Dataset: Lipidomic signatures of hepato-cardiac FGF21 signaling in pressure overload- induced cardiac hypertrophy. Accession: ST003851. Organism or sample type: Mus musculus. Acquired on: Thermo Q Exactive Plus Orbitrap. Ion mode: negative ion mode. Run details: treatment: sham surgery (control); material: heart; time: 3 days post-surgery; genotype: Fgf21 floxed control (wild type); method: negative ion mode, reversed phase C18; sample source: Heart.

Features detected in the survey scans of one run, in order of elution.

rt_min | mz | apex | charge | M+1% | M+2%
7.18 | 527.0346 | 8.6e4 | - | - | -
7.18 | 433.0486 | 8.6e4 | - | - | -
7.18 | 182.9863 | 8.0e4 | - | - | -
7.18 | 603.0293 | 7.5e4 | - | - | -
7.18 | 525.0191 | 7.1e4 | - | - | -
7.18 | 296.9975 | 6.8e4 | - | - | -
7.19 | 819.5378 | 2.0e5 | - | - | -
7.19 | 775.5486 | 1.7e5 | - | - | -
7.19 | 679.0413 | 8.2e4 | - | - | -
7.19 | 515.0152 | 8.0e4 | - | - | -
7.20 | 413.0258 | 1.2e5 | - | - | -
7.20 | 429.0368 | 1.1e5 | - | - | -
7.20 | 832.5512 | 8.7e4 | - | - | -
7.20 | 563.0164 | 8.2e4 | - | - | -
7.20 | 509.0442 | 7.9e4 | - | - | -
7.20 | 185.0056 | 7.4e4 | - | - | -
7.20 | 587.0533 | 7.2e4 | - | - | -
7.20 | 427.0211 | 6.8e4 | - | - | -
7.21 | 742.5222 | 1.7e5 | - | - | -
7.21 | 481.0130 | 1.2e5 | - | - | -
7.21 | 187.0965 | 1.1e5 | - | - | -
7.21 | 403.0217 | 9.3e4 | - | - | -
7.21 | 641.0448 | 7.6e4 | - | - | -
7.21 | 744.5327 | 7.2e4 | - | - | -
7.21 | 669.0392 | 6.5e4 | - | - | -
7.22 | 539.0348 | 1.0e5 | - | - | -
7.22 | 531.0270 | 8.8e4 | - | - | -
7.22 | 248.9989 | 8.7e4 | - | - | -
7.22 | 252.9905 | 7.8e4 | - | - | -
7.22 | 569.0449 | 7.6e4 | - | - | -
7.22 | 619.0417 | 7.5e4 | - | - | -
7.22 | 411.0098 | 7.5e4 | - | - | -
7.22 | 523.0596 | 7.3e4 | - | - | -
7.23 | 497.0248 | 1.2e5 | - | - | -
7.23 | 575.0161 | 1.2e5 | - | - | -
7.23 | 483.0087 | 1.1e5 | - | - | -
7.23 | 331.0226 | 1.0e5 | - | - | -
7.23 | 653.0446 | 1.0e5 | - | - | -
7.23 | 611.0341 | 8.9e4 | - | - | -
7.23 | 413.0060 | 8.9e4 | - | - | -
7.23 | 549.0378 | 7.5e4 | - | - | -
7.23 | 647.0524 | 7.1e4 | - | - | -
7.23 | 269.0052 | 6.8e4 | - | - | -
7.23 | 449.0067 | 6.7e4 | - | - | -
7.23 | 427.0408 | 6.6e4 | - | - | -
7.23 | 449.0434 | 6.6e4 | - | - | -
7.23 | 627.0292 | 6.5e4 | - | - | -
7.24 | 487.0205 | 1.2e5 | - | - | -
7.24 | 333.0181 | 9.9e4 | - | - | -
7.24 | 579.0278 | 9.8e4 | - | - | -
7.24 | 393.0196 | 9.7e4 | - | - | -
7.24 | 589.0317 | 9.2e4 | - | - | -
7.24 | 575.0530 | 9.0e4 | - | - | -
7.24 | 675.0469 | 8.3e4 | - | - | -
7.24 | 984.4970 | 7.7e4 | - | - | -
7.24 | 683.0344 | 7.6e4 | - | - | -
7.24 | 239.0141 | 7.2e4 | - | - | -
7.24 | 629.0249 | 7.0e4 | - | - | -
7.24 | 537.0385 | 6.6e4 | - | - | -
7.24 | 719.0535 | 6.5e4 | - | - | -
7.25 | 820.5510 | 1.1e5 | - | - | -
7.25 | 583.0396 | 9.9e4 | - | - | -
7.25 | 249.0155 | 8.0e4 | - | - | -
7.25 | 221.0036 | 7.3e4 | - | - | -
7.25 | 557.0252 | 7.0e4 | - | - | -
7.25 | 515.0515 | 6.7e4 | - | - | -
7.25 | 613.0130 | 6.3e4 | - | - | -
7.26 | 365.0249 | 1.3e5 | - | - | -
7.26 | 447.0276 | 1.2e5 | - | - | -
7.26 | 948.5434 | 1.2e5 | 1 | 69 | -
7.26 | 353.0247 | 1.1e5 | - | - | -
7.26 | 161.8927 | 7.8e4 | - | - | -
7.26 | 171.0063 | 7.7e4 | - | - | -
7.26 | 164.8942 | 7.2e4 | - | - | -
7.26 | 619.0215 | 6.9e4 | - | - | -
7.26 | 313.0121 | 6.5e4 | - | - | -
7.26 | 659.0357 | 6.4e4 | - | - | -
7.26 | 545.0427 | 6.4e4 | - | - | -
7.27 | 806.5729 | 2.5e5 | - | - | -
7.27 | 774.5454 | 1.8e5 | - | - | -
7.27 | 812.5360 | 1.7e5 | - | - | -
7.27 | 917.5417 | 1.2e5 | - | - | -
7.27 | 391.0021 | 1.0e5 | - | - | -
7.27 | 661.0315 | 9.1e4 | - | - | -
7.27 | 435.0276 | 8.9e4 | - | - | -
7.27 | 453.0184 | 8.6e4 | - | - | -
7.27 | 982.4970 | 8.1e4 | - | - | -
7.27 | 224.9951 | 8.1e4 | - | - | -
7.27 | 461.0434 | 7.9e4 | - | - | -
7.27 | 868.5358 | 7.7e4 | - | - | -
7.27 | 567.0281 | 7.3e4 | - | - | -
7.27 | 245.0039 | 7.0e4 | - | - | -
7.27 | 651.0657 | 6.9e4 | - | - | -
7.29 | 222.9993 | 1.3e5 | - | - | -
7.29 | 983.4960 | 1.1e5 | - | - | -
7.29 | 319.0389 | 7.8e4 | - | - | -
7.29 | 793.5368 | 7.6e4 | - | - | -
7.29 | 615.0461 | 7.4e4 | - | - | -
7.29 | 755.0540 | 7.1e4 | - | - | -
7.30 | 152.9956 | 1.3e5 | - | - | -
7.30 | 601.0306 | 1.1e5 | - | - | -
7.30 | 198.9409 | 8.7e4 | - | - | -
7.30 | 224.9979 | 8.1e4 | - | - | -
7.30 | 581.0244 | 7.4e4 | - | - | -
7.30 | 525.0556 | 7.3e4 | - | - | -
7.30 | 215.0130 | 7.2e4 | - | - | -
7.30 | 902.5533 | 7.0e4 | - | - | -
7.30 | 665.0436 | 7.0e4 | - | - | -
7.30 | 671.0356 | 6.8e4 | - | - | -
7.31 | 916.5387 | 2.3e5 | - | - | -
7.31 | 950.4916 | 1.7e5 | - | - | -
7.31 | 337.0298 | 1.5e5 | - | - | -
7.31 | 267.0063 | 8.2e4 | - | - | -
7.31 | 747.0474 | 6.6e4 | - | - | -
7.31 | 639.0473 | 6.3e4 | - | - | -
7.32 | 951.4905 | 2.9e5 | 1 | 61 | 25
7.32 | 226.9943 | 1.4e5 | - | - | -
7.32 | 766.5400 | 1.1e5 | - | - | -
7.32 | 190.8873 | 6.6e4 | - | - | -
7.33 | 187.9771 | 1.3e5 | - | - | -
7.33 | 870.5482 | 1.3e5 | - | - | -
7.33 | 688.4928 | 1.2e5 | - | - | -
7.33 | 156.8935 | 9.3e4 | - | - | -
7.33 | 499.0209 | 7.8e4 | - | - | -
7.33 | 911.4375 | 7.7e4 | - | - | -
7.33 | 541.0311 | 7.7e4 | - | - | -
7.33 | 223.0193 | 7.6e4 | - | - | -
7.33 | 195.0061 | 7.4e4 | - | - | -
7.33 | 639.0291 | 6.7e4 | - | - | -
7.33 | 236.9957 | 6.3e4 | - | - | -
7.34 | 696.4980 | 1.4e5 | 1 | 52 | -
7.34 | 255.0060 | 9.1e4 | - | - | -
7.34 | 154.9912 | 8.0e4 | - | - | -
7.34 | 281.0056 | 8.0e4 | - | - | -
7.34 | 389.0063 | 7.6e4 | - | - | -
7.34 | 190.9926 | 7.4e4 | - | - | -
7.35 | 301.0119 | 7.7e4 | - | - | -
7.35 | 399.0100 | 6.8e4 | - | - | -
7.37 | 209.0035 | 1.2e5 | - | - | -
7.37 | 387.0270 | 1.1e5 | - | - | -
7.37 | 838.5518 | 9.1e4 | - | - | -
7.37 | 633.0372 | 8.0e4 | - | - | -
7.37 | 559.0214 | 7.1e4 | - | - | -
7.37 | 461.0066 | 6.4e4 | - | - | -
7.38 | 742.5223 | 1.2e5 | - | - | -
7.38 | 176.9970 | 1.0e5 | - | - | -
7.38 | 173.9250 | 1.0e5 | - | - | -
7.38 | 245.0039 | 9.3e4 | - | - | -
7.38 | 340.8600 | 8.8e4 | - | - | -
7.38 | 708.4982 | 8.5e4 | - | - | -
7.38 | 284.9970 | 8.3e4 | - | - | -
7.38 | 320.9982 | 7.8e4 | - | - | -
7.38 | 503.0154 | 7.3e4 | - | - | -
7.39 | 212.9970 | 9.9e4 | - | - | -
7.39 | 303.0075 | 8.7e4 | - | - | -
7.39 | 194.9877 | 8.3e4 | - | - | -
7.39 | 260.9994 | 6.7e4 | - | - | -
7.40 | 723.5173 | 2.6e5 | 1 | 29 | -
7.40 | 837.5490 | 2.5e5 | - | - | -
7.40 | 214.9930 | 1.0e5 | - | - | -
7.40 | 948.4707 | 8.7e4 | - | - | -
7.40 | 198.9409 | 8.0e4 | - | - | -
7.40 | 587.0351 | 6.2e4 | - | - | -
7.41 | 202.9928 | 1.0e5 | - | - | -
7.41 | 469.0295 | 9.9e4 | - | - | -
7.41 | 335.0141 | 9.1e4 | - | - | -
7.41 | 336.9933 | 8.2e4 | - | - | -
7.41 | 375.0091 | 6.8e4 | - | - | -
7.42 | 323.0137 | 1.3e5 | - | - | -
7.42 | 180.9883 | 1.0e5 | - | - | -
7.42 | 371.0151 | 9.7e4 | - | - | -
7.42 | 206.9719 | 7.9e4 | - | - | -
7.42 | 271.0011 | 7.9e4 | - | - | -
7.42 | 245.0039 | 7.9e4 | - | - | -
7.42 | 216.9922 | 7.8e4 | - | - | -
7.42 | 477.0181 | 7.5e4 | - | - | -
7.42 | 367.0038 | 7.0e4 | - | - | -
7.42 | 513.0187 | 6.8e4 | - | - | -
7.42 | 399.0268 | 6.6e4 | - | - | -
7.43 | 822.5666 | 1.1e5 | 1 | 49 | -
7.43 | 451.0392 | 9.8e4 | - | - | -
7.43 | 321.0180 | 8.1e4 | - | - | -
7.44 | 625.0495 | 9.0e4 | - | - | -
7.44 | 297.0169 | 6.9e4 | - | - | -
7.44 | 207.0044 | 6.3e4 | - | - | -
7.44 | 397.0117 | 6.2e4 | - | - | -
7.45 | 341.0043 | 1.3e5 | - | - | -
7.45 | 768.5543 | 1.3e5 | - | - | -
7.45 | 976.5076 | 1.1e5 | - | - | -
7.45 | 212.9972 | 1.0e5 | - | - | -
7.45 | 300.9918 | 9.9e4 | - | - | -
7.45 | 519.0269 | 9.6e4 | - | - | -
7.45 | 363.0091 | 8.5e4 | - | - | -
7.45 | 485.0247 | 7.7e4 | - | - | -
7.45 | 347.0138 | 6.5e4 | - | - | -
7.46 | 547.0216 | 9.0e4 | - | - | -
7.46 | 187.1059 | 8.3e4 | - | - | -
7.46 | 449.0236 | 8.3e4 | - | - | -
7.46 | 445.0120 | 8.2e4 | - | - | -
7.46 | 651.0283 | 6.9e4 | - | - | -
